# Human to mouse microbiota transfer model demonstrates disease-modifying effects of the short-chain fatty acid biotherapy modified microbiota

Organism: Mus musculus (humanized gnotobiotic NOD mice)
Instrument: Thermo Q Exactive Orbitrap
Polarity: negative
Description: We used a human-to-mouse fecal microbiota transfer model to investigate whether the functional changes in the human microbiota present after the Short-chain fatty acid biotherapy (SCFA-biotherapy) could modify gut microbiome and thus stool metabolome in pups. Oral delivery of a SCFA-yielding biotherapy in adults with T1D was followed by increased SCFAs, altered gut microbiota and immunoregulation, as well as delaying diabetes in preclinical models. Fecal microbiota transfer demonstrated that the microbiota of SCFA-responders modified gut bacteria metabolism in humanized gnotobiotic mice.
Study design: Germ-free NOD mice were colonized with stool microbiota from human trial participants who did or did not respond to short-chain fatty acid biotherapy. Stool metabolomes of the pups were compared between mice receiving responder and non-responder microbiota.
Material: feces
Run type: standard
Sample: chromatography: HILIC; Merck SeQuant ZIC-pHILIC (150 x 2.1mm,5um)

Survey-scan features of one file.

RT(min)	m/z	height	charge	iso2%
27.55	250.1447	5.1e5	-	-
27.55	279.2327	2.4e5	-	-
27.55	206.1632	2.4e5	-	-
27.57	739.4970	6.8e6	-	-
27.58	677.4958	5.7e6	1	-
27.58	265.1476	6.8e5	-	-
27.58	761.4773	3.9e5	-	-
27.60	309.1735	2.4e5	-	-
27.63	679.5019	6.1e5	-	-
27.63	713.4730	3.4e5	-	-
27.63	699.4778	3.0e5	1	-
27.63	96.9599	2.4e5	-	-
27.64	227.2014	9.5e6	-	-
27.67	257.2391	3.7e5	-	-
27.72	94.9928	3.6e5	-	-
27.78	228.2047	1.5e6	-	-
28.00	94.9928	2.3e5	-	-
28.04	400.8673	2.7e5	-	-
28.07	535.2881	1.3e6	1	39
28.10	106.0409	9.0e5	-	-
28.10	132.0566	2.4e5	-	-
28.20	123.9019	5.2e5	-	-
28.24	516.3300	5.7e5	-	-
28.30	125.8997	3.8e5	-	-
28.35	288.1563	4.3e5	-	-
28.37	515.3277	3.0e6	-	-
28.37	114.9362	5.6e5	-	-
28.44	116.9344	3.1e5	-	-
28.65	150.0017	1.3e6	1	5
28.76	167.9316	3.0e5	-	-
28.86	106.0409	1.4e6	1	-
29.10	146.9658	1.6e6	-	-
30.18	106.0409	2.0e6	1	-
30.18	109.0406	4.1e5	-	-
30.18	107.0362	2.7e5	-	-
30.68	106.0409	7.8e5	1	-
31.84	106.0409	2.0e6	1	-
31.84	109.0406	9.9e5	-	-
31.84	107.0362	9.2e5	-	-
31.84	121.0518	9.2e5	-	-
31.84	136.0515	6.6e5	-	-
31.84	132.0566	6.3e5	-	-
31.84	145.0518	6.0e5	-	-
31.84	163.0624	5.4e5	-	-
31.84	148.0515	5.0e5	-	-
31.84	122.0359	4.4e5	-	-
31.84	131.0361	4.0e5	-	-
31.84	120.0566	3.7e5	-	-
31.84	124.0515	3.4e5	-	-
31.84	150.0671	3.3e5	-	-
31.84	134.0359	3.2e5	-	-
31.84	175.0623	3.0e5	-	-
31.84	91.0300	2.6e5	-	-
31.84	133.0519	2.5e5	-	-
31.84	171.0670	2.4e5	-	-
31.84	123.0563	2.3e5	-	-
31.84	157.0514	2.3e5	-	-
